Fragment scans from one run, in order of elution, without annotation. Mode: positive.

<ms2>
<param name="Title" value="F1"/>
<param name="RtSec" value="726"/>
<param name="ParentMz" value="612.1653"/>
<mass_to_charge>87.0477 176.0689 216.9230 226.9538 344.8179 380.2449 446.2870 504.3342 554.3635 612.1631</mass_to_charge>
<rel_int>0.08 0.07 0.10 0.09 0.08 0.06 0.09 0.07 0.06 1.00</rel_int>
</ms2>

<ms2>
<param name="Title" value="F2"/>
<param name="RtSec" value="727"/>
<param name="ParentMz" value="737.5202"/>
<mass_to_charge>117.0962 175.1362 389.2556 409.2702 438.2928 447.2969 467.3116 496.3330 621.4208 679.4611</mass_to_charge>
<rel_int>1.00 0.73 0.68 0.63 0.93 0.95 0.66 0.67 0.69 0.63</rel_int>
</ms2>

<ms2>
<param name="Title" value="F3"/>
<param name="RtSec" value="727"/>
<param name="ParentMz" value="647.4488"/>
<mass_to_charge>186.1281 216.9233 431.2876 496.3364 554.3730 634.4283 644.9305 645.1816 645.4308 645.6868</mass_to_charge>
<rel_int>0.45 0.43 0.40 0.46 0.37 0.37 0.69 1.00 0.75 0.64</rel_int>
</ms2>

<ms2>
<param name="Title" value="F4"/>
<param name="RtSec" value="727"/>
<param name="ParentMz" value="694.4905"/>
<mass_to_charge>226.9547 467.3056 496.3292 681.7014 691.4645 691.7303 691.9756 692.4661 692.7188 692.9645</mass_to_charge>
<rel_int>0.24 0.19 0.16 0.16 0.22 0.14 0.16 0.69 1.00 0.59</rel_int>
</ms2>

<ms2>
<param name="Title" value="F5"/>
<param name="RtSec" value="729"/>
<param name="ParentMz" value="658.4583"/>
<mass_to_charge>117.0969 175.1374 216.9265 438.2834 453.2966 467.3152 496.3366 525.3536 554.3743 656.9367</mass_to_charge>
<rel_int>1.00 0.91 0.73 0.84 0.85 0.83 0.74 0.87 0.91 0.83</rel_int>
</ms2>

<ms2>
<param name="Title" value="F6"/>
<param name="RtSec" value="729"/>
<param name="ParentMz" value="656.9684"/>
<mass_to_charge>115.0807 175.1383 226.9517 424.2775 447.2910 460.3058 496.3325 512.3262 518.8487 554.3744</mass_to_charge>
<rel_int>0.73 0.97 0.87 0.81 0.95 1.00 0.94 0.88 0.77 0.79</rel_int>
</ms2>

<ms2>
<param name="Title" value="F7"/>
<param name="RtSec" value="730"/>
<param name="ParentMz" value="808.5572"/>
<mass_to_charge>99.0855 117.0951 157.1259 388.2430 447.2909 475.3105 496.3293 504.3258 562.3682 808.5539</mass_to_charge>
<rel_int>0.04 0.05 0.05 0.05 0.04 0.04 0.06 0.07 0.05 1.00</rel_int>
</ms2>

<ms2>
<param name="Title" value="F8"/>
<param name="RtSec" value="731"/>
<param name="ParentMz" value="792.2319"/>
<mass_to_charge>99.0860 117.0952 175.1337 419.2627 453.2939 511.3397 525.3542 744.8459 745.1824 745.5154</mass_to_charge>
<rel_int>0.41 0.47 0.51 0.43 0.55 0.43 0.46 0.68 1.00 0.62</rel_int>
</ms2>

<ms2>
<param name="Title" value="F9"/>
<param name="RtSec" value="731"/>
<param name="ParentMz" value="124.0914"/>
<mass_to_charge>83.0655 106.0695 107.0655 120.0845 121.0906 122.0988 124.0912</mass_to_charge>
<rel_int>0.26 0.10 0.07 0.05 0.09 0.15 1.00</rel_int>
</ms2>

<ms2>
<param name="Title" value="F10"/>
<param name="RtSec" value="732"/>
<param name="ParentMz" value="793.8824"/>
<mass_to_charge>175.1361 424.2742 453.2968 467.3073 511.3359 540.3622 744.8481 745.1782 745.5122 793.8810</mass_to_charge>
<rel_int>0.05 0.05 0.04 0.05 0.05 0.04 0.08 0.10 0.06 1.00</rel_int>
</ms2>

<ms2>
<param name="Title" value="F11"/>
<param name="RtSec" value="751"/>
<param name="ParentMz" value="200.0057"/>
<mass_to_charge>84.9682 106.9980 138.9726 140.9680 150.9632 156.9851 158.9781 174.9919 176.9890 195.0007</mass_to_charge>
<rel_int>0.07 0.05 0.05 0.19 0.08 0.09 0.48 0.24 1.00 0.27</rel_int>
</ms2>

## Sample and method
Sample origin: Mus musculus
Acquired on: impact
Study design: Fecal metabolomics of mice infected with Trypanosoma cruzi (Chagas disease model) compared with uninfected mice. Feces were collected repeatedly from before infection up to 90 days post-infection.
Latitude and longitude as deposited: 32.84 N, 117.26 W
Material: feces
Infection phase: post
Health: Chagas disease (infected)
Extract: 50% methanol
Method: LC-MS C18 positive ESI, maXis Impact
Treatment: Trypanosoma cruzi infection (CL+Luc)
Time: day 21 post-infection
MassIVE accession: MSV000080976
